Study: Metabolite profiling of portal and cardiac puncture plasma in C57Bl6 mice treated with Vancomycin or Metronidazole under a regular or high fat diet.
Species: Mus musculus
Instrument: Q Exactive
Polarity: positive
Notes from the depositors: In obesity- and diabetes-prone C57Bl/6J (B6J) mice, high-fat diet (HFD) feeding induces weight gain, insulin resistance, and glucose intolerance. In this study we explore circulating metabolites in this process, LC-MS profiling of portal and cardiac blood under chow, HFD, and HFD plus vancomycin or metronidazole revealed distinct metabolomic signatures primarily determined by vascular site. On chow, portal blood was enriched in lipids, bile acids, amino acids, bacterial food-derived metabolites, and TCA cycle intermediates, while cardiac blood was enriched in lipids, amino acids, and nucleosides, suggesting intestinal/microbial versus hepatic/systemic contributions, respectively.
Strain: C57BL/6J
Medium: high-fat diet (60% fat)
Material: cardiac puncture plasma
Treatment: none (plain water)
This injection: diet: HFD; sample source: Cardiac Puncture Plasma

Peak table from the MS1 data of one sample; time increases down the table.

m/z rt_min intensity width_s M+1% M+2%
468.342 6.48 2.3e5 2 23 -
204.035 6.48 1.9e5 2 - -
443.295 6.48 1.7e6 3 25 -
353.142 6.48 8.2e5 4 23 -
762.459 6.48 4.3e5 2 55 -
427.261 6.48 3.1e5 6 - -
120.080 6.48 1.6e6 3 8 -
617.349 6.48 7.2e5 2 32 -
77.293 6.48 3.4e5 3 - -
661.313 6.48 2.9e5 2 17 -
639.331 6.49 8.0e5 3 43 -
410.291 6.49 4.9e5 5 - -
128.106 6.49 4.4e5 5 - -
90.275 6.49 2.3e5 1 - -
367.268 6.49 1.9e5 5 - -
312.186 6.50 3.2e5 2 - -
726.015 6.50 1.8e5 2 - -
126.054 6.50 1.7e5 12 - -
128.070 6.50 1.7e5 18 - -
430.308 6.50 4.4e5 6 - -
264.194 6.50 2.5e5 3 - -
449.282 6.51 2.0e6 5 23 3
156.137 6.51 2.4e5 4 - -
205.047 6.51 1.8e5 2 - -
373.123 6.52 4.6e5 3 - -
409.288 6.52 2.1e6 6 - -
272.206 6.52 8.5e5 5 13 -
101.070 6.52 7.5e5 18 - -
146.153 6.52 3.4e5 3 - -
214.154 6.53 4.9e5 5 - -
106.823 6.53 3.3e5 6 - -
100.111 6.53 6.7e5 3 - -
156.101 6.53 4.7e5 5 7 -
427.347 6.53 1.7e5 7 - -
394.182 6.54 7.1e5 5 20 36
173.077 6.54 3.2e5 5 - -
217.103 6.54 1.8e5 5 - -
90.976 6.54 4.5e5 5 - -
87.055 6.55 1.9e5 5 - -
102.127 6.55 1.2e6 19 6 -
399.305 6.55 9.2e5 3 23 -
171.185 6.55 2.5e5 18 - -
123.091 6.55 1.8e5 4 - -
200.073 6.56 4.5e5 3 - -
204.039 6.56 2.5e5 5 - -
240.179 6.56 1.9e5 6 - -
201.068 6.57 2.6e5 3 - -
160.132 6.57 7.5e5 3 8 -
289.045 6.57 5.7e5 3 11 -
790.566 6.58 2.2e6 3 54 -
249.105 6.58 9.1e5 3 9 -
520.330 6.58 8.0e5 4 31 4
115.062 6.58 7.7e5 3 4 -
86.071 6.58 3.9e5 3 - -
456.402 6.58 2.8e5 3 34 -
489.222 6.58 2.0e5 2 16 -
354.182 6.59 8.1e5 3 19 -
790.603 6.59 7.4e5 3 47 10
291.043 6.59 2.5e5 3 - -
245.184 6.59 1.7e5 3 - -
372.161 6.59 1.9e5 3 - -
454.386 6.60 4.2e5 3 33 -
350.180 6.60 2.1e5 2 23 -
280.073 6.60 8.5e5 3 14 5
604.350 6.60 7.3e5 4 33 -
259.103 6.60 3.2e5 2 13 -
286.128 6.60 2.6e5 2 16 -
766.568 6.61 2.6e6 3 47 -
415.300 6.61 5.3e5 3 21 -
86.948 6.62 2.4e5 1 - -
89.616 6.62 2.4e5 2 - -
86.949 6.63 9.2e5 1 - -
448.339 6.63 2.6e5 4 31 -
427.386 6.63 1.9e5 3 26 -
794.598 6.64 2.4e6 5 53 -
140.999 6.64 1.8e5 2 - -
794.560 6.65 3.7e5 4 56 -
792.582 6.65 1.5e6 3 55 -
159.091 6.65 4.7e5 3 - -
87.173 6.65 4.2e5 1 - -
227.078 6.65 1.8e5 2 - -
792.545 6.65 2.6e5 3 - -
146.092 6.65 2.5e5 5 - -
146.059 6.65 1.9e5 3 - -
796.612 6.66 1.0e6 5 56 12
783.595 6.66 9.7e5 2 - -
87.172 6.66 4.2e5 3 - -
195.639 6.67 4.6e5 3 - -
195.889 6.67 1.9e5 3 - -
793.549 6.67 1.7e5 3 - -
87.060 6.67 2.4e6 2 - -
428.371 6.67 1.6e6 3 29 8
778.531 6.67 3.2e5 3 60 -
87.396 6.68 1.8e6 1 - -
768.547 6.68 5.7e5 3 49 -
798.589 6.68 6.2e5 5 44 -
196.142 6.68 2.0e5 1 - -
301.119 6.69 1.8e5 3 - -
742.569 6.69 5.3e5 3 49 -
755.533 6.69 2.0e5 2 - -
87.174 6.70 1.8e6 3 - -
87.172 6.70 1.1e6 3 - -
87.619 6.70 5.4e5 3 - -
754.531 6.70 3.4e5 3 - -
196.646 6.71 6.4e5 3 - -
196.897 6.71 2.5e5 3 - -
84.282 6.71 1.2e6 1 - -
771.566 6.71 3.8e5 5 - -
209.091 6.72 3.1e5 2 - -
87.733 6.72 2.3e5 3 - -
84.393 6.72 1.1e6 1 - -
87.622 6.72 5.6e5 4 - -
117.065 6.72 3.1e5 3 - -
771.599 6.72 2.2e5 3 - -
770.561 6.73 7.8e5 4 - -
193.095 6.73 1.8e5 1 - -
124.999 6.73 1.7e5 1 - -
425.342 6.73 3.3e5 2 - -
270.216 6.73 1.9e5 2 - -
160.131 6.73 1.7e5 2 - -
84.619 6.74 8.4e5 2 - -
84.507 6.75 2.1e6 2 - -
424.339 6.75 8.7e5 4 - -
184.072 6.76 1.3e6 13 - -
84.619 6.76 1.0e6 3 - -
189.639 6.76 8.1e5 5 - -
759.473 6.76 3.0e5 2 - -
84.059 6.76 2.2e5 5 - -
189.889 6.76 2.9e5 5 - -
775.631 6.76 2.3e5 3 - -
84.507 6.77 1.9e6 3 - -
759.676 6.77 1.9e5 3 - -
425.284 6.77 1.9e5 3 - -
422.324 6.77 1.8e5 1 - -
74.096 6.77 2.5e6 2 - -
84.617 6.77 4.9e5 5 - -
744.548 6.78 2.0e6 3 48 -
769.551 6.78 2.1e5 4 - -
744.584 6.78 2.1e6 3 46 -
746.562 6.78 1.3e6 3 58 -
764.599 6.78 1.2e6 3 - -
781.046 6.78 3.3e5 2 - -
81.393 6.78 2.4e5 3 - -
774.629 6.79 3.4e5 4 - -
719.571 6.79 3.1e5 3 - -
771.060 6.79 1.9e5 2 - -
81.615 6.79 7.2e5 2 - -
776.607 6.79 2.6e5 4 64 -
770.054 6.79 2.4e5 3 - -
730.532 6.80 2.2e6 3 51 -
166.085 6.80 1.6e6 1 - -
81.616 6.80 1.2e6 3 - -
748.577 6.80 9.3e5 3 50 -
84.731 6.80 2.7e5 2 - -
382.269 6.80 1.8e5 3 - -
398.323 6.80 1.2e6 3 26 -
718.568 6.80 6.7e5 3 - -
232.081 6.80 5.8e5 3 - -
81.728 6.80 5.0e5 3 - -
774.557 6.80 3.6e5 3 - -
175.049 6.80 1.7e5 2 - -
81.617 6.81 1.3e6 2 - -
206.091 6.81 1.2e6 3 15 -
234.097 6.81 1.1e6 3 - -
720.547 6.81 7.6e5 3 33 15
564.355 6.81 6.5e5 3 28 -
81.727 6.81 3.0e5 3 - -
765.603 6.81 2.8e5 4 - -
704.516 6.81 2.3e5 3 44 -
188.081 6.81 1.8e5 2 - -
158.091 6.81 2.3e6 3 8 -
102.127 6.81 1.7e6 2 - -
120.080 6.81 1.3e6 1 - -
83.060 6.81 2.0e5 3 - -
254.063 6.82 2.8e5 2 - -
706.532 6.82 1.9e6 3 45 10
648.375 6.82 1.3e6 4 28 11
228.073 6.82 5.2e5 4 18 -
380.253 6.82 1.7e5 3 - -
128.130 6.82 1.0e6 1 13 -
301.283 6.82 5.5e5 3 18 -
371.324 6.82 4.0e5 3 22 -
88.075 6.82 3.0e5 4 - -
720.583 6.83 1.9e6 4 41 12
176.070 6.83 7.3e5 4 13 -
396.308 6.83 5.9e5 3 28 -
427.300 6.83 3.1e5 12 19 -
118.064 6.83 2.1e5 12 - -
369.121 6.83 1.9e5 3 - -
130.049 6.83 1.8e5 6 - -
193.096 6.83 2.0e6 3 12 -
347.139 6.83 5.2e5 3 23 -
250.178 6.83 1.8e5 4 - -
794.559 6.83 1.8e5 4 - -
252.180 6.83 1.8e5 4 - -
653.330 6.83 1.7e5 4 - -
191.080 6.84 1.8e6 4 11 -
213.062 6.84 1.1e6 4 13 -
272.206 6.84 4.6e5 3 15 -
114.066 6.84 2.6e5 10 - -
